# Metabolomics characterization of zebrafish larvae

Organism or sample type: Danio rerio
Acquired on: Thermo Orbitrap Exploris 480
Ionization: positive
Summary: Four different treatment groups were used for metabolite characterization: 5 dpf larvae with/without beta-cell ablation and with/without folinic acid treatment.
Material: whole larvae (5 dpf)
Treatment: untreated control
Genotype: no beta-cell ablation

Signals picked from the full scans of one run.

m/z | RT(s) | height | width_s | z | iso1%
159.088 | 470 | 5.4e5 | 7 | 1 | 5
338.145 | 470 | 1.5e5 | 13 | 1 | 17
190.082 | 470 | 1.2e5 | 5 | - | -
491.253 | 470 | 1.2e5 | 5 | 1 | 29
174.149 | 470 | 1.1e5 | 10 | - | -
227.114 | 470 | 1.1e5 | 5 | - | -
114.066 | 471 | 6.8e5 | 6 | - | -
264.119 | 471 | 5.5e5 | 5 | 1 | 9
363.188 | 471 | 2.0e5 | 6 | 1 | 21
282.156 | 471 | 1.9e5 | 6 | - | -
148.025 | 471 | 9.7e4 | 15 | - | -
81.045 | 471 | 5.5e5 | 5 | - | -
198.087 | 473 | 5.5e5 | 19 | - | -
149.018 | 473 | 1.3e5 | 11 | - | -
116.071 | 474 | 2.2e5 | 15 | - | -
253.130 | 474 | 1.6e5 | 16 | - | -
101.017 | 474 | 1.1e5 | 14 | - | -
266.124 | 474 | 4.1e5 | 6 | 1 | 13
360.150 | 474 | 3.7e5 | 5 | 1 | 14
365.106 | 474 | 2.4e5 | 5 | 1 | 14
343.124 | 474 | 2.4e5 | 5 | - | -
286.140 | 474 | 1.6e5 | 7 | 1 | 13
122.081 | 474 | 1.0e5 | 15 | - | -
460.240 | 474 | 9.2e4 | 6 | - | -
248.113 | 474 | 8.8e4 | 5 | - | -
302.135 | 474 | 8.2e4 | 5 | - | -
124.087 | 475 | 5.8e5 | 3 | - | -
156.068 | 475 | 1.7e5 | 4 | - | -
310.176 | 475 | 1.6e5 | 8 | 1 | 14
381.079 | 475 | 1.2e5 | 5 | - | -
303.031 | 475 | 1.1e5 | 7 | - | -
325.114 | 475 | 9.1e4 | 4 | - | -
85.028 | 475 | 7.9e4 | 5 | - | -
367.066 | 476 | 3.5e5 | 24 | 1 | 16
82.052 | 476 | 1.7e5 | 14 | - | -
246.206 | 476 | 1.1e5 | 24 | 1 | 26
156.065 | 476 | 8.2e4 | 6 | - | -
359.193 | 476 | 2.8e5 | 6 | 1 | 17
393.250 | 476 | 1.4e5 | 6 | - | -
111.055 | 477 | 6.6e5 | 9 | 1 | 6
364.703 | 477 | 3.9e5 | 6 | 2 | 50
108.056 | 477 | 3.6e5 | 10 | 1 | 7
320.184 | 478 | 4.6e5 | 5 | - | -
304.162 | 478 | 3.9e5 | 5 | 1 | 18
339.176 | 478 | 1.8e5 | 6 | 1 | 16
274.013 | 478 | 1.7e5 | 74 | - | -
165.088 | 478 | 1.6e5 | 16 | - | -
408.232 | 478 | 1.5e5 | 8 | - | -
252.109 | 478 | 1.5e5 | 16 | - | -
280.128 | 478 | 1.2e5 | 6 | - | -
319.180 | 478 | 1.1e5 | 5 | - | -
270.100 | 478 | 9.3e4 | 6 | - | -
112.051 | 478 | 8.3e4 | 22 | - | -
170.092 | 478 | 4.7e5 | 10 | 1 | 9
351.176 | 478 | 1.7e5 | 6 | 1 | 17
377.146 | 478 | 1.1e5 | 7 | - | -
294.181 | 478 | 9.5e4 | 6 | - | -
393.120 | 478 | 8.6e4 | 6 | - | -
114.066 | 479 | 6.3e5 | 8 | - | -
157.074 | 479 | 2.9e5 | 27 | - | -
280.139 | 479 | 2.4e5 | 6 | 1 | 11
371.187 | 479 | 1.3e5 | 6 | - | -
290.184 | 480 | 4.7e5 | 5 | - | -
340.198 | 480 | 2.9e5 | 6 | 1 | 17
289.180 | 480 | 1.1e5 | 5 | - | -
130.098 | 480 | 8.8e4 | 17 | - | -
290.146 | 481 | 7.9e5 | 6 | 1 | 12
272.018 | 481 | 4.3e5 | 72 | - | -
156.068 | 481 | 2.3e5 | 12 | - | -
81.045 | 482 | 5.8e5 | 12 | - | -
82.052 | 482 | 1.6e5 | 3 | - | -
305.229 | 482 | 1.2e5 | 5 | - | -
124.087 | 483 | 4.0e5 | 4 | - | -
110.071 | 484 | 7.9e5 | 18 | - | -
229.058 | 485 | 9.0e4 | 6 | - | -
105.104 | 485 | 1.2e5 | 4 | - | -
340.140 | 485 | 8.1e4 | 5 | - | -
268.104 | 486 | 1.9e5 | 29 | 1 | 12
74.096 | 486 | 1.4e5 | 7 | - | -
385.726 | 486 | 1.4e5 | 8 | 2 | 54
230.158 | 487 | 1.5e5 | 6 | - | -
260.197 | 487 | 4.0e5 | 16 | 1 | 15
241.130 | 487 | 3.4e5 | 6 | 1 | 13
105.104 | 487 | 1.8e5 | 6 | - | -
540.264 | 489 | 2.3e5 | 6 | - | -
522.203 | 489 | 8.3e4 | 5 | 1 | 27
276.192 | 489 | 1.1e5 | 6 | 1 | 18
116.107 | 491 | 5.4e5 | 14 | - | -
261.156 | 491 | 9.1e4 | 6 | - | -
290.183 | 492 | 8.7e4 | 8 | - | -
81.045 | 492 | 4.9e5 | 12 | - | -
246.108 | 493 | 7.8e5 | 7 | - | -
269.093 | 493 | 4.1e5 | 7 | - | -
148.133 | 493 | 1.6e5 | 15 | 1 | 12
245.105 | 493 | 1.5e5 | 6 | - | -
237.090 | 493 | 1.5e5 | 8 | 1 | 18
261.031 | 493 | 9.4e4 | 8 | - | -
285.067 | 493 | 9.1e4 | 7 | 1 | 19
245.057 | 494 | 4.2e5 | 8 | 1 | 7
239.150 | 494 | 2.7e5 | 9 | 1 | 9
198.114 | 494 | 1.9e5 | 6 | - | -
249.107 | 494 | 1.8e5 | 6 | - | -
199.123 | 494 | 1.5e5 | 6 | - | -
238.076 | 494 | 1.1e5 | 7 | - | -
182.097 | 494 | 9.9e4 | 5 | - | -
222.102 | 494 | 4.9e5 | 7 | - | -
182.110 | 494 | 1.2e5 | 6 | - | -
263.106 | 494 | 9.5e4 | 9 | - | -
104.110 | 495 | 3.1e5 | 6 | - | -
368.064 | 495 | 1.3e5 | 8 | - | -
248.160 | 495 | 8.8e4 | 6 | - | -
242.642 | 496 | 1.7e5 | 6 | 2 | 19
274.187 | 496 | 5.2e5 | 7 | 1 | 11
90.091 | 496 | 1.6e5 | 8 | - | -
156.070 | 498 | 1.2e5 | 8 | - | -
90.091 | 498 | 2.0e5 | 3 | - | -
156.069 | 498 | 1.2e5 | 15 | - | -
124.087 | 500 | 7.4e5 | 4 | - | -
178.059 | 500 | 3.4e5 | 60 | - | -
262.151 | 500 | 3.2e5 | 5 | 1 | 8
120.102 | 501 | 3.1e5 | 3 | - | -
428.262 | 501 | 1.7e5 | 6 | 1 | 21
708.337 | 501 | 1.4e5 | 5 | - | -
82.052 | 501 | 1.1e5 | 9 | - | -
401.106 | 501 | 1.0e5 | 7 | 1 | 19
234.145 | 501 | 1.0e5 | 7 | - | -
105.110 | 502 | 4.5e5 | 4 | - | -
204.134 | 502 | 4.0e5 | 44 | - | -
129.102 | 504 | 9.9e4 | 7 | - | -
124.087 | 504 | 4.8e5 | 5 | - | -
81.045 | 504 | 4.2e5 | 5 | - | -
114.066 | 505 | 5.8e5 | 19 | - | -
85.076 | 505 | 5.2e5 | 15 | - | -
246.181 | 507 | 1.3e5 | 7 | 1 | 10
177.135 | 507 | 2.2e5 | 18 | - | -
215.125 | 507 | 1.2e5 | 18 | - | -
121.105 | 508 | 3.0e5 | 11 | 1 | 8
114.066 | 509 | 5.4e5 | 4 | - | -
176.164 | 509 | 9.2e4 | 10 | - | -
81.045 | 509 | 3.8e5 | 3 | - | -
276.167 | 509 | 2.4e5 | 7 | 1 | 9
85.076 | 512 | 5.7e5 | 4 | - | -
242.208 | 513 | 3.1e5 | 10 | - | -
74.060 | 513 | 1.8e5 | 29 | - | -
81.045 | 514 | 3.7e5 | 15 | - | -
246.156 | 514 | 2.0e5 | 7 | 1 | 10
114.066 | 515 | 5.7e5 | 11 | - | -
82.052 | 515 | 8.7e4 | 5 | - | -
164.128 | 517 | 5.0e5 | 9 | 1 | 7
248.161 | 518 | 1.6e5 | 7 | 1 | 12
142.948 | 518 | 9.5e4 | 41 | - | -
128.118 | 518 | 8.5e4 | 35 | - | -
262.151 | 518 | 8.2e4 | 8 | - | -
104.992 | 518 | 1.8e5 | 23 | - | -
104.071 | 518 | 1.7e5 | 6 | - | -
232.140 | 519 | 1.1e5 | 7 | - | -
82.052 | 520 | 8.0e4 | 8 | - | -
218.150 | 522 | 8.3e4 | 7 | - | -
114.066 | 523 | 5.5e5 | 4 | - | -
137.125 | 524 | 2.6e5 | 9 | - | -
161.114 | 524 | 2.3e5 | 9 | - | -
138.135 | 524 | 2.0e5 | 9 | - | -
121.109 | 525 | 7.6e5 | 8 | - | -
104.992 | 525 | 1.8e5 | 22 | - | -
77.091 | 525 | 1.2e5 | 18 | - | -
244.166 | 525 | 1.1e5 | 17 | - | -
100.076 | 527 | 2.6e5 | 12 | - | -
139.136 | 527 | 1.4e5 | 9 | 1 | 17
117.102 | 528 | 5.3e5 | 11 | 1 | 6
160.108 | 532 | 1.3e5 | 9 | - | -
114.066 | 533 | 5.9e5 | 10 | - | -
111.055 | 533 | 1.9e5 | 17 | - | -
118.086 | 534 | 5.3e5 | 40 | - | -
130.097 | 534 | 1.7e5 | 29 | - | -
106.086 | 534 | 1.4e5 | 8 | - | -
194.118 | 534 | 9.0e4 | 45 | - | -
103.087 | 535 | 2.1e5 | 28 | - | -
101.071 | 535 | 2.1e5 | 43 | - | -
87.092 | 535 | 1.9e5 | 35 | - | -
119.081 | 535 | 8.7e4 | 30 | - | -
246.206 | 536 | 8.2e4 | 31 | - | -
200.197 | 537 | 2.5e5 | 31 | - | -
85.076 | 539 | 7.2e5 | 15 | - | -
114.066 | 539 | 5.6e5 | 5 | - | -
246.156 | 540 | 1.9e5 | 5 | 1 | 10
218.150 | 540 | 1.1e5 | 6 | - | -
158.922 | 540 | 9.9e4 | 6 | - | -
192.123 | 541 | 2.5e5 | 7 | 1 | 8
196.878 | 541 | 1.5e5 | 5 | - | -
202.969 | 541 | 1.1e5 | 4 | - | -
162.900 | 541 | 1.1e5 | 4 | - | -
78.956 | 541 | 1.0e5 | 5 | - | -
140.082 | 541 | 7.9e4 | 23 | - | -
160.901 | 542 | 7.1e5 | 4 | - | -
156.042 | 542 | 6.2e5 | 3 | - | -
120.966 | 542 | 2.6e5 | 10 | - | -
194.033 | 542 | 2.1e5 | 8 | - | -
74.060 | 542 | 2.1e5 | 28 | - | -
300.946 | 542 | 1.1e5 | 4 | - | -
250.808 | 542 | 7.9e4 | 8 | - | -
